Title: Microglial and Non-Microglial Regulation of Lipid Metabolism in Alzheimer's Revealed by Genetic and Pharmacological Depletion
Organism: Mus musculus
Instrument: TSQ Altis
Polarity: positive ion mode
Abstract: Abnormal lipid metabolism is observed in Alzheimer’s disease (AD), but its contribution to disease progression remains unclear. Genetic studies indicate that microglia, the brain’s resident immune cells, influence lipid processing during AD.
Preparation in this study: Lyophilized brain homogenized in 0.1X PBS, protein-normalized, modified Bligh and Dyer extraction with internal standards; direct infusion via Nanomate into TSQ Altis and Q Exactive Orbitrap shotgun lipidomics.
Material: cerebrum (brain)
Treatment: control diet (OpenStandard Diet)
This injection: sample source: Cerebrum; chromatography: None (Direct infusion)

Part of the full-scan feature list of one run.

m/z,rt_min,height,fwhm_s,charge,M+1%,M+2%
642.1,5.78,2.0e5,11,-,-,-
657.1,5.78,1.9e5,16,-,-,-
993.5,5.80,2.5e5,53,-,-,-
984.9,5.81,2.8e5,14,-,-,-
978.7,5.81,2.8e5,25,-,-,-
641.4,5.81,2.7e5,46,-,-,-
634.4,5.81,2.7e5,30,-,-,-
991.3,5.81,2.7e5,23,-,-,-
689.9,5.81,2.6e5,16,-,-,-
997.9,5.82,2.7e5,31,-,-,-
605.1,5.82,2.5e5,10,-,-,-
636.6,5.82,2.1e5,11,-,-,-
640.4,5.82,1.9e5,17,-,-,-
953.6,5.84,2.7e5,22,-,-,-
690.6,5.85,2.8e5,29,-,-,-
968.7,5.85,2.7e5,9,-,-,-
984.4,5.85,2.6e5,34,1,92,-
667.0,5.85,2.6e5,16,-,-,-
650.9,5.85,2.5e5,14,-,-,-
889.9,5.85,2.5e5,8,-,-,-
716.2,5.85,2.4e5,10,-,-,-
638.5,5.85,2.3e5,13,-,-,-
917.2,5.85,2.2e5,14,-,-,-
664.3,5.85,2.1e5,38,-,-,-
609.8,5.85,2.1e5,15,-,-,-
986.9,5.85,2.0e5,12,-,-,-
897.0,5.86,2.9e5,10,-,-,-
932.0,5.86,2.7e5,28,-,-,-
996.9,5.86,2.6e5,10,-,-,-
642.4,5.86,1.9e5,32,-,-,-
634.9,5.88,2.8e5,11,-,-,-
963.4,5.88,2.8e5,50,1,95,-
957.2,5.88,2.6e5,18,-,-,-
611.8,5.88,1.8e5,8,-,-,-
980.2,5.89,2.6e5,45,-,-,-
611.5,5.89,2.4e5,38,-,-,-
649.0,5.89,2.2e5,11,-,-,-
727.1,5.91,2.4e5,13,-,-,-
951.2,5.91,2.2e5,22,-,-,-
665.4,5.91,2.1e5,22,-,-,-
975.7,5.91,1.8e5,8,-,-,-
639.4,5.92,2.8e5,13,-,-,-
619.1,5.92,2.6e5,8,-,-,-
612.8,5.92,2.0e5,14,-,-,-
968.4,5.93,2.8e5,26,-,-,-
945.0,5.93,2.7e5,4,-,-,-
992.0,5.93,2.3e5,10,-,-,-
650.4,5.93,2.3e5,26,-,-,-
996.3,5.93,2.2e5,15,-,-,-
635.6,5.93,2.1e5,13,-,-,-
642.2,5.93,2.0e5,7,-,-,-
914.2,5.95,2.8e5,4,-,-,-
927.2,5.95,2.3e5,7,-,-,-
611.0,5.95,1.9e5,28,-,-,-
606.7,5.95,1.8e5,8,-,-,-
890.4,5.96,2.7e5,8,-,-,-
614.3,5.96,2.1e5,35,-,-,-
995.3,5.97,2.8e5,50,-,-,-
965.1,5.97,2.3e5,8,-,-,-
659.8,5.97,2.2e5,31,-,-,-
638.1,5.97,2.2e5,12,-,-,-
638.9,5.97,2.1e5,11,-,-,-
937.1,5.97,2.0e5,20,-,-,-
867.4,5.99,2.9e5,18,-,-,-
641.3,5.99,2.6e5,17,-,-,-
678.3,6.00,2.6e5,30,-,-,-
639.6,6.00,2.3e5,5,-,-,-
934.4,6.01,2.9e5,27,-,-,-
977.5,6.01,2.7e5,55,-,-,-
663.0,6.01,2.6e5,11,-,-,-
640.4,6.01,2.5e5,6,-,-,-
634.0,6.01,2.3e5,6,-,-,-
980.9,6.01,2.2e5,11,-,-,-
873.1,6.01,2.0e5,6,-,-,-
637.6,6.03,2.8e5,12,-,-,-
980.6,6.03,2.8e5,46,-,-,-
647.2,6.03,2.5e5,10,-,-,-
719.0,6.04,2.7e5,6,-,-,-
661.6,6.04,2.6e5,6,-,-,-
643.5,6.04,2.5e5,71,-,-,-
950.8,6.04,2.1e5,7,-,-,-
909.1,6.04,2.0e5,8,-,-,-
985.7,6.05,2.8e5,229,-,-,-
907.1,6.05,2.6e5,13,-,-,-
919.8,6.05,2.6e5,23,-,-,-
618.5,6.05,2.4e5,19,-,-,-
656.7,6.05,2.2e5,7,-,-,-
989.5,6.07,2.8e5,39,-,-,-
641.6,6.07,2.7e5,7,1,67,-
617.0,6.07,2.6e5,26,-,-,-
685.2,6.07,2.3e5,10,-,-,-
611.9,6.07,1.9e5,6,-,-,-
951.7,6.08,2.8e5,73,-,-,-
997.1,6.08,2.8e5,15,-,-,-
921.3,6.08,2.7e5,11,-,-,-
887.9,6.08,2.3e5,14,-,-,-
905.2,6.08,2.3e5,8,-,-,-
670.8,6.08,1.9e5,6,-,-,-
900.2,6.08,1.9e5,6,-,-,-
658.0,6.08,1.9e5,11,-,-,-
